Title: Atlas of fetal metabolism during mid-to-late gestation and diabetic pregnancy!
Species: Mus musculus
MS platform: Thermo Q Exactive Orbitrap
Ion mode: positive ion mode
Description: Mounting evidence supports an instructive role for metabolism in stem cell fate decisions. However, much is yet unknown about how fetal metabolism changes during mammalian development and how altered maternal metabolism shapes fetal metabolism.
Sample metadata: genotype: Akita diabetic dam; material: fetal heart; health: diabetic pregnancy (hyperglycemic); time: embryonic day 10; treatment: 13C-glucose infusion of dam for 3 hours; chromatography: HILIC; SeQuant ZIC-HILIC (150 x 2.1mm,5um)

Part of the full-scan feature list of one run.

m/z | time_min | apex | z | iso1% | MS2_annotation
276.233 | 1.68 | 2.4e6 | 1 | 27 |
384.296 | 1.68 | 2.1e6 | 1 | 18 |
200.201 | 1.68 | 2.0e6 | - | - |
326.233 | 1.68 | 2.0e6 | - | - |
481.474 | 1.68 | 1.6e6 | 1 | 29 |
324.238 | 1.68 | 1.6e6 | - | - |
357.239 | 1.68 | 1.4e6 | - | - |
375.250 | 1.68 | 1.2e6 | - | - |
395.301 | 1.68 | 1.2e6 | - | - |
330.337 | 1.68 | 1.1e6 | - | - |
119.049 | 1.68 | 1.1e6 | - | - |
509.505 | 1.68 | 1.1e6 | 1 | 33 |
228.233 | 1.68 | 1.1e6 | - | - |
280.298 | 1.68 | 1.1e6 | - | - |
345.275 | 1.68 | 1.0e6 | - | - |
272.187 | 1.68 | 1.0e6 | - | - |
280.239 | 1.68 | 9.4e5 | - | - |
291.243 | 1.68 | 8.7e5 | - | - |
315.301 | 1.68 | 7.3e5 | - | - |
500.461 | 1.68 | 7.3e5 | - | - |
682.434 | 1.68 | 7.0e5 | - | - |
282.250 | 1.68 | 6.7e5 | - | - |
277.217 | 1.68 | 6.4e5 | - | - |
342.228 | 1.68 | 6.3e5 | - | - |
418.187 | 1.68 | 6.1e5 | - | - |
330.220 | 1.68 | 5.2e5 | - | - |
105.071 | 1.68 | 5.0e5 | - | - |
592.588 | 1.68 | 4.9e5 | - | - |
339.229 | 1.68 | 4.6e5 | - | - |
135.117 | 1.68 | 4.6e5 | - | - |
399.145 | 1.68 | 4.6e5 | - | - |
193.123 | 1.68 | 4.6e5 | - | - |
154.095 | 1.68 | 4.5e5 | - | - |
179.180 | 1.68 | 4.3e5 | - | - |
374.266 | 1.68 | 4.2e5 | - | - |
365.281 | 1.68 | 3.9e5 | - | - |
288.290 | 1.73 | 2.9e7 | 1 | 18 |
325.249 | 1.73 | 1.2e7 | 1 | 33 |
436.198 | 1.73 | 6.5e6 | 1 | 23 |
283.118 | 1.73 | 5.4e6 | 1 | 14 |
251.186 | 1.73 | 4.6e6 | 1 | 10 |
401.160 | 1.73 | 4.2e6 | 1 | 22 |
328.249 | 1.73 | 3.4e6 | 1 | 16 |
279.094 | 1.73 | 2.1e6 | 1 | 19 |
274.085 | 1.73 | 1.6e6 | - | - |
242.176 | 1.73 | 1.3e6 | - | - |
170.154 | 1.73 | 9.5e5 | - | - |
344.244 | 1.73 | 9.3e5 | - | - |
266.197 | 1.73 | 9.0e5 | - | - |
228.197 | 1.73 | 8.9e5 | - | - |
280.294 | 1.73 | 8.4e5 | - | - |
324.218 | 1.73 | 8.4e5 | - | - |
249.170 | 1.73 | 8.3e5 | - | - |
307.239 | 1.73 | 7.9e5 | - | - |
323.234 | 1.73 | 7.9e5 | - | - |
268.212 | 1.73 | 7.2e5 | - | - |
290.212 | 1.73 | 6.3e5 | - | - |
91.288 | 1.73 | 6.1e5 | - | - |
255.160 | 1.73 | 6.0e5 | - | - |
524.373 | 1.73 | 5.7e5 | - | - |
483.381 | 1.73 | 5.5e5 | - | - |
361.270 | 1.73 | 4.8e5 | - | - |
350.246 | 1.73 | 4.5e5 | - | - |
417.155 | 1.73 | 4.2e5 | - | - |
149.133 | 1.73 | 3.9e5 | - | - |
183.139 | 1.73 | 3.8e5 | - | - |
212.165 | 1.77 | 6.2e6 | 1 | 14 |
163.133 | 1.77 | 4.3e6 | - | - |
198.149 | 1.77 | 4.0e6 | - | - |
186.149 | 1.77 | 3.7e6 | - | - |
203.140 | 1.77 | 3.3e6 | - | - |
309.227 | 1.77 | 2.7e6 | - | - |
496.341 | 1.77 | 2.4e6 | 1 | 30 |
200.165 | 1.77 | 2.3e6 | - | - |
258.280 | 1.77 | 2.3e6 | 1 | 17 |
329.317 | 1.77 | 1.9e6 | - | - |
280.144 | 1.77 | 1.6e6 | - | - |
180.160 | 1.77 | 1.3e6 | - | - |
520.341 | 1.77 | 1.1e6 | - | - |
280.311 | 1.77 | 1.0e6 | - | - |
280.213 | 1.77 | 1.0e6 | - | - |
365.302 | 1.77 | 9.8e5 | - | - |
544.341 | 1.77 | 7.2e5 | - | - |
522.357 | 1.77 | 7.1e5 | - | - |
371.328 | 1.77 | 6.4e5 | - | - |
400.344 | 1.77 | 5.8e5 | - | - |
332.280 | 1.77 | 5.7e5 | - | - |
181.123 | 1.77 | 5.6e5 | - | - |
262.166 | 1.77 | 5.5e5 | - | - |
381.275 | 1.77 | 5.3e5 | - | - |
121.064 | 1.77 | 5.3e5 | - | - |
274.202 | 1.77 | 5.3e5 | - | - |
272.259 | 1.77 | 5.1e5 | - | - |
195.138 | 1.77 | 4.5e5 | - | - |
257.058 | 1.77 | 3.9e5 | - | - |
230.248 | 1.82 | 5.4e6 | 1 | 17 |
311.234 | 1.82 | 4.1e6 | 1 | 26 |
182.155 | 1.82 | 2.6e6 | 1 | 11 |
171.150 | 1.82 | 2.3e6 | - | - |
257.223 | 1.82 | 1.3e6 | - | - |
173.118 | 1.82 | 1.2e6 | - | - |
388.255 | 1.82 | 1.1e6 | - | - |
360.202 | 1.82 | 1.0e6 | - | - |
199.145 | 1.82 | 8.4e5 | - | - |
172.075 | 1.82 | 7.6e5 | - | - |
343.260 | 1.82 | 7.3e5 | - | - |
137.097 | 1.82 | 6.5e5 | - | - |
297.218 | 1.82 | 6.2e5 | - | - |
432.282 | 1.82 | 6.1e5 | - | - |
443.313 | 1.82 | 6.1e5 | - | - |
258.171 | 1.82 | 5.6e5 | - | - |
172.140 | 1.82 | 5.5e5 | - | - |
123.081 | 1.82 | 4.8e5 | - | - |
224.165 | 1.82 | 4.5e5 | - | - |
172.109 | 1.82 | 4.3e5 | - | - |
295.212 | 1.82 | 4.3e5 | - | - |
229.144 | 1.82 | 4.0e5 | - | - |
172.157 | 1.82 | 3.7e5 | - | - |
172.134 | 1.86 | 1.1e8 | 1 | 10 | C9H18NO2+
301.286 | 1.86 | 9.3e6 | 1 | 19 |
155.107 | 1.86 | 7.9e6 | 1 | 9 |
241.192 | 1.86 | 6.8e6 | 1 | 13 |
135.102 | 1.86 | 5.1e6 | - | - |
109.102 | 1.86 | 4.8e6 | 1 | 9 |
193.144 | 1.86 | 2.9e6 | - | - |
343.296 | 1.86 | 2.2e6 | - | - |
453.406 | 1.86 | 1.9e6 | 1 | 33 |
210.171 | 1.86 | 1.5e6 | - | - |
344.228 | 1.86 | 1.4e6 | - | - |
244.191 | 1.86 | 1.3e6 | - | - |
257.186 | 1.86 | 1.2e6 | - | - |
221.165 | 1.86 | 1.0e6 | - | - |
292.213 | 1.86 | 1.0e6 | - | - |
450.264 | 1.86 | 6.0e5 | - | - |
215.128 | 1.86 | 5.3e5 | - | - |
189.160 | 1.86 | 5.1e5 | - | - |
313.249 | 1.86 | 5.0e5 | - | - |
185.129 | 1.86 | 4.6e5 | - | - |
260.186 | 1.86 | 4.5e5 | - | - |
223.155 | 1.86 | 4.4e5 | - | - |
119.086 | 1.86 | 4.3e5 | - | - |
346.260 | 1.86 | 4.1e5 | - | - |
369.276 | 1.86 | 4.0e5 | - | - |
290.197 | 1.91 | 2.2e7 | 1 | 14 | C14H28NO5+
158.118 | 1.91 | 1.8e7 | 1 | 8 | C8H16NO2+
229.192 | 1.91 | 5.0e6 | 1 | 14 |
190.144 | 1.91 | 4.5e6 | 1 | 9 |
215.176 | 1.91 | 3.1e6 | - | - |
221.170 | 1.91 | 2.2e6 | 2 | 36 |
141.091 | 1.91 | 1.7e6 | - | - |
152.129 | 1.91 | 1.1e6 | - | - |
283.239 | 1.91 | 7.7e5 | - | - |
434.182 | 1.91 | 7.6e5 | - | - |
285.290 | 1.91 | 6.6e5 | - | - |
230.176 | 1.91 | 6.4e5 | - | - |
182.058 | 1.91 | 5.3e5 | - | - |
441.333 | 1.91 | 5.0e5 | - | - |
439.391 | 1.91 | 4.3e5 | - | - |
95.086 | 1.91 | 4.2e5 | - | - |
192.160 | 1.95 | 6.5e8 | 1 | 10 | Triisopropanolamine, C9H21NO3 [M+H]+
201.160 | 1.95 | 2.8e8 | 1 | 11 |
184.134 | 1.95 | 2.3e7 | 1 | 10 | C10H18NO2+
228.160 | 1.95 | 1.6e7 | 1 | 12 |
341.244 | 1.95 | 1.5e7 | 1 | 21 |
302.197 | 1.95 | 1.3e7 | 1 | 15 |
354.168 | 1.95 | 1.2e7 | - | - |
256.131 | 1.95 | 7.7e6 | - | - |
174.149 | 1.95 | 6.1e6 | 1 | 9 |
216.160 | 1.95 | 5.6e6 | - | - |
242.139 | 1.95 | 4.6e6 | 1 | 17 |
226.144 | 1.95 | 4.3e6 | 1 | 11 |
202.144 | 1.95 | 4.1e6 | 1 | 10 |
210.149 | 1.95 | 4.1e6 | 1 | 13 |
156.139 | 1.95 | 3.8e6 | - | - |
276.181 | 1.95 | 3.1e6 | - | - |
88.076 | 1.95 | 2.3e6 | - | - |
244.155 | 1.95 | 2.3e6 | - | - |
143.107 | 1.95 | 2.2e6 | - | - |
239.149 | 1.95 | 2.2e6 | - | - |
310.223 | 1.95 | 2.1e6 | - | - |
214.144 | 1.95 | 1.4e6 | - | - |
193.157 | 1.95 | 1.3e6 | - | - |
327.228 | 1.95 | 1.1e6 | - | - |
186.113 | 1.95 | 1.1e6 | - | - |
196.134 | 1.95 | 7.4e5 | - | - |
139.112 | 1.95 | 7.2e5 | - | - |
449.148 | 1.95 | 7.1e5 | - | - |
274.165 | 1.95 | 5.4e5 | - | - |
72.044 | 1.95 | 5.0e5 | - | - |
121.102 | 1.95 | 4.5e5 | - | - |
362.255 | 1.95 | 4.3e5 | - | - |
238.121 | 1.95 | 4.1e5 | - | - |
306.192 | 1.95 | 3.8e5 | - | - |
167.107 | 1.95 | 3.6e5 | - | - |
160.134 | 2.00 | 2.6e7 | - | - | C8H18NO2+
200.146 | 2.00 | 2.0e7 | - | - |
481.418 | 2.00 | 1.6e6 | - | - |
217.172 | 2.00 | 1.5e6 | - | - |
206.139 | 2.00 | 1.2e6 | - | - |
247.167 | 2.00 | 8.3e5 | - | - |
212.129 | 2.00 | 5.1e5 | - | - |
479.402 | 2.00 | 3.7e5 | - | - |
199.149 | 2.05 | 4.8e6 | - | - |
187.145 | 2.05 | 2.8e6 | - | - |
114.092 | 2.05 | 1.6e6 | - | - | C6H12NO+
320.257 | 2.05 | 7.6e5 | - | - |
137.081 | 2.05 | 5.7e5 | - | - |
151.097 | 2.14 | 1.9e6 | 1 | 6 |
168.124 | 2.14 | 1.2e6 | - | - |
462.299 | 2.14 | 1.0e6 | 1 | 25 |
146.118 | 2.14 | 7.7e5 | - | - | C7H16NO2+
460.283 | 2.14 | 3.9e5 | - | - |
88.076 | 2.14 | 3.7e5 | - | - |
201.086 | 2.14 | 3.3e5 | - | - |
198.053 | 2.19 | 1.9e7 | 1 | 5 |
181.027 | 2.19 | 1.3e7 | 1 | 5 | C5H10O5P+
222.053 | 2.19 | 6.5e5 | - | - |
144.102 | 2.19 | 5.1e5 | - | - |
188.119 | 2.19 | 3.3e5 | - | - |
156.102 | 2.24 | 2.5e7 | 1 | 8 | C8H14NO2+
142.123 | 2.24 | 3.7e6 | 1 | 8 |
139.076 | 2.24 | 1.5e6 | 1 | 9 |
173.129 | 2.24 | 5.5e5 | - | - |
674.419 | 2.24 | 3.6e5 | 1 | 35 |
368.147 | 2.24 | 3.3e5 | - | - |
208.155 | 2.28 | 7.6e6 | 1 | 9 | C9H22NO4+
469.401 | 2.28 | 1.1e6 | 1 | 31 |
188.197 | 2.28 | 5.0e5 | - | - |
196.095 | 2.28 | 4.3e5 | - | - |
298.097 | 2.28 | 4.0e5 | - | - |
218.139 | 2.33 | 9.8e5 | - | - |
214.155 | 2.33 | 9.5e5 | 1 | 14 |
170.177 | 2.33 | 3.8e5 | - | - |
200.129 | 2.38 | 4.6e5 | - | - |
188.119 | 2.38 | 3.9e5 | - | - |
188.060 | 2.43 | 6.1e5 | - | - |
170.060 | 2.43 | 4.4e5 | - | - |
202.181 | 2.53 | 4.5e6 | 1 | 13 |
123.056 | 2.59 | 1.6e6 | - | - | C6H6N2O [M+H]+
124.113 | 2.63 | 7.9e5 | - | - |
188.100 | 2.63 | 5.2e5 | 1 | 13 |
170.093 | 2.63 | 4.0e5 | - | - |
188.199 | 2.63 | 4.0e5 | - | - |
176.129 | 2.68 | 5.3e6 | 1 | 8 | C8H18NO3+
144.983 | 2.68 | 2.9e6 | - | - |
188.138 | 2.68 | 4.5e5 | - | - |
170.126 | 2.68 | 3.3e5 | - | - |
170.110 | 2.68 | 3.3e5 | - | - |
146.981 | 2.73 | 1.3e6 | 1 | 6 |
152.107 | 2.73 | 1.1e6 | - | - |
172.097 | 2.73 | 8.0e5 | 1 | 11 |
142.087 | 2.73 | 7.0e5 | - | - |
233.187 | 2.73 | 4.9e5 | 1 | 14 |
397.232 | 2.73 | 4.7e5 | 1 | 21 |
235.914 | 2.73 | 4.4e5 | - | - |
188.093 | 2.73 | 3.7e5 | - | - |
205.155 | 2.73 | 3.6e5 | - | - |
188.129 | 2.78 | 7.6e7 | 1 | 10 |
170.118 | 2.78 | 5.2e7 | 1 | 10 | C9H16NO2+
210.111 | 2.78 | 2.7e6 | 1 | 11 |
375.250 | 2.78 | 1.3e6 | 1 | 19 | C18H35N2O6+
291.192 | 2.78 | 1.1e6 | 1 | 14 |
246.171 | 2.78 | 9.4e5 | 1 | 15 |
124.113 | 2.78 | 8.4e5 | - | - |
233.915 | 2.78 | 4.8e5 | - | - |
210.080 | 2.83 | 3.9e5 | - | - |
139.051 | 2.88 | 5.6e5 | 1 | 9 |
188.159 | 2.88 | 4.8e5 | - | - |
170.144 | 2.88 | 3.3e5 | - | - |
232.155 | 2.94 | 1.5e6 | 1 | 13 | C11H22NO4+
148.134 | 2.94 | 6.2e5 | 1 | 8 |
188.121 | 2.94 | 4.7e5 | - | - |
176.092 | 2.99 | 3.3e5 | 1 | 11 |
162.113 | 3.04 | 7.9e5 | 1 | 7 | C7H16NO3+
134.082 | 3.19 | 4.7e5 | - | - |
174.113 | 3.24 | 3.7e6 | 1 | 9 |
150.113 | 3.29 | 8.8e5 | 1 | 6 |
268.105 | 3.35 | 2.6e6 | 1 | 12 | C10H13N5O4 [M+H]+
202.108 | 3.49 | 8.3e5 | 1 | 10 |
242.100 | 3.55 | 8.8e5 | 1 | 10 |
220.118 | 3.60 | 1.3e7 | 1 | 10 | pantothenic acid, C9H17NO5 [M+H]+
200.092 | 3.60 | 1.9e6 | 1 | 10 | C9H14NO4+
136.062 | 3.66 | 3.7e6 | 1 | 6 |
210.134 | 3.81 | 2.3e6 | 1 | 8 |
258.171 | 3.81 | 7.6e5 | 1 | 13 |
162.077 | 3.81 | 3.3e5 | 1 | 10 |
114.067 | 3.86 | 5.9e6 | 1 | 4 | C4H8N3O+
218.139 | 3.86 | 1.1e6 | 1 | 14 |
144.066 | 3.86 | 3.5e5 | 1 | 11 |
132.066 | 3.92 | 4.5e5 | 1 | 8 | C5H10NO3+
166.087 | 4.08 | 1.9e7 | 1 | 14 | C9H12NO2+
120.081 | 4.08 | 2.3e6 | 1 | 8 | C8H10N+
184.119 | 4.08 | 8.9e5 | 1 | 7 | C6H18NO5+
241.155 | 4.08 | 4.0e5 | 1 | 14 |
189.074 | 4.13 | 5.8e5 | 1 | 7 |
137.081 | 4.19 | 4.5e6 | 1 | 5 |
160.097 | 4.19 | 6.9e5 | 1 | 8 | C7H14NO3+
505.234 | 4.19 | 4.9e5 | 1 | 23 |
119.071 | 4.19 | 3.8e5 | 1 | 6 |
88.077 | 4.24 | 2.7e6 | 1 | 4 |
154.108 | 4.24 | 1.5e6 | 1 | 5 |
188.092 | 4.24 | 3.5e5 | - | - |
104.071 | 4.30 | 8.3e5 | - | - |
362.087 | 4.40 | 8.7e5 | 1 | 13 |
137.046 | 4.40 | 5.2e5 | 1 | 6 |
144.102 | 4.45 | 1.6e6 | 1 | 8 |
117.139 | 4.45 | 5.9e5 | 1 | 6 |
228.098 | 4.51 | 3.8e5 | 1 | 12 |
209.093 | 4.56 | 1.0e6 | 1 | 11 | Kynurenine, C10H12N2O3 [M+H]+
121.073 | 4.61 | 1.3e6 | 1 | 5 |
204.124 | 4.67 | 3.0e7 | 1 | 10 | C9H18NO4+
171.113 | 4.67 | 1.1e6 | - | - | C8H15N2O2+
239.107 | 4.67 | 4.3e5 | 1 | 16 |
132.102 | 4.72 | 2.9e7 | 1 | 0 |
133.106 | 4.72 | 2.1e6 | 1 | 6 |
86.097 | 4.72 | 1.0e6 | 1 | 5 |
118.120 | 4.72 | 4.5e5 | - | - |
146.082 | 4.77 | 4.2e5 | 1 | 9 |
118.053 | 4.82 | 8.4e5 | - | - |
118.073 | 4.82 | 7.3e5 | 1 | 6 |
219.098 | 4.82 | 4.0e5 | 1 | 16 |
118.087 | 4.88 | 7.5e7 | 1 | 6 |
112.051 | 4.88 | 4.1e5 | 1 | 7 |
248.150 | 4.93 | 7.0e6 | 1 | 12 | CAR 4:0;O, C11H21NO5 [M+H]+
190.108 | 4.93 | 1.4e6 | 1 | 9 | C8H16NO4+
118.100 | 4.93 | 7.3e5 | 1 | 5 |
118.072 | 4.93 | 7.1e5 | 1 | 6 |
118.052 | 4.93 | 6.0e5 | 1 | 5 |
118.091 | 4.93 | 4.8e5 | 1 | 16 |
280.140 | 4.93 | 4.0e5 | 1 | 24 |
118.083 | 4.93 | 3.7e5 | - | - |
172.097 | 4.98 | 1.6e6 | 1 | 9 | C8H14NO3+
150.059 | 5.03 | 1.4e7 | 1 | 6 | Methionine, C5H11NO2S [M+H]+
133.032 | 5.03 | 9.8e5 | 1 | 6 |
118.120 | 5.03 | 5.0e5 | - | - |
118.102 | 5.03 | 4.6e5 | 1 | 8 |
134.118 | 5.09 | 1.3e7 | 1 | 0 | Diisopropanolamine, C6H15NO2 [M+H]+
135.121 | 5.09 | 8.6e5 | 1 | 6 |
234.078 | 5.09 | 5.4e5 | - | - |
205.098 | 5.14 | 3.1e6 | 1 | 11 | C11H13N2O2+
188.071 | 5.14 | 1.0e6 | 1 | 15 |
148.061 | 5.25 | 6.5e5 | 1 | 5 |
138.055 | 5.30 | 9.2e5 | 1 | 8 |
350.104 | 5.35 | 1.2e6 | 1 | 11 |
139.051 | 5.35 | 1.2e6 | 1 | 6 |
332.147 | 5.35 | 1.1e6 | 1 | 13 |
405.143 | 5.35 | 8.9e5 | 1 | 17 |
401.098 | 5.40 | 3.1e6 | 1 | 11 | C10H27O12P2+
304.116 | 5.40 | 1.6e6 | 1 | 9 |
223.035 | 5.40 | 1.5e6 | 1 | 5 |
185.165 | 5.40 | 1.0e6 | 1 | 11 | C10H21N2O+
434.123 | 5.40 | 5.3e5 | 1 | 15 |
201.053 | 5.45 | 1.9e7 | 1 | 5 |
423.080 | 5.45 | 1.9e6 | 1 | 12 |
166.108 | 5.45 | 1.6e6 | 1 | 7 |
218.079 | 5.45 | 1.1e6 | 1 | 6 |
148.097 | 5.45 | 9.2e5 | 1 | 7 |
318.132 | 5.56 | 1.0e7 | 1 | 11 |
104.071 | 5.56 | 1.2e6 | - | - |
194.085 | 5.56 | 3.8e5 | - | - |
130.087 | 5.61 | 1.5e6 | 1 | 8 | C6H12NO2+
72.082 | 5.61 | 8.2e5 | 1 | 5 |
330.132 | 5.61 | 6.1e5 | 1 | 11 |
329.175 | 5.61 | 5.2e5 | 1 | 11 |
116.071 | 5.67 | 1.0e7 | - | - |
316.116 | 5.72 | 2.7e6 | 1 | 11 |
378.133 | 5.72 | 5.9e5 | 1 | 14 |
152.057 | 5.72 | 3.2e5 | 1 | 7 |
116.071 | 5.82 | 1.4e8 | 1 | 2 |
116.066 | 5.87 | 1.1e6 | - | - |
116.056 | 5.87 | 5.7e5 | 1 | 7 |
116.062 | 5.87 | 4.3e5 | - | - |
117.074 | 5.93 | 1.0e7 | 1 | 9 |
327.159 | 5.93 | 2.2e6 | 1 | 13 |
116.104 | 5.93 | 1.6e6 | 1 | 7 |
116.084 | 5.93 | 9.7e5 | 1 | 5 |
116.065 | 5.93 | 4.7e5 | - | - |
160.097 | 5.93 | 3.2e5 | 1 | 9 |
116.071 | 5.98 | 1.7e8 | 1 | 0 |
231.134 | 5.98 | 3.5e6 | 1 | 11 | C10H19N2O4+
170.093 | 5.98 | 1.8e6 | 1 | 8 | C7H12N3O2+
117.068 | 5.98 | 6.4e5 | - | - |
116.038 | 6.03 | 2.2e6 | 1 | 6 |
70.066 | 6.03 | 9.0e5 | 1 | 7 |
116.059 | 6.03 | 7.0e5 | 1 | 6 |
116.054 | 6.03 | 5.7e5 | 1 | 7 |
138.053 | 6.03 | 4.9e5 | - | - |
116.105 | 6.08 | 1.5e6 | 1 | 7 |
116.085 | 6.08 | 9.3e5 | 1 | 5 |
116.075 | 6.08 | 8.7e5 | - | - |
116.076 | 6.14 | 8.7e5 | - | - |
133.061 | 6.19 | 4.8e5 | - | - |
122.082 | 6.25 | 1.2e7 | 1 | 4 |
182.082 | 6.25 | 4.7e6 | 1 | 9 | Tyrosine, C9H11NO3 [M+H]+
162.057 | 6.25 | 1.0e6 | 1 | 8 |
162.120 | 6.25 | 8.3e5 | - | - |
162.088 | 6.25 | 6.6e5 | 1 | 14 |
165.055 | 6.25 | 3.6e5 | - | - |
162.113 | 6.30 | 1.7e8 | 1 | 8 | C7H16NO3+
160.134 | 6.30 | 1.7e7 | 1 | 9 |
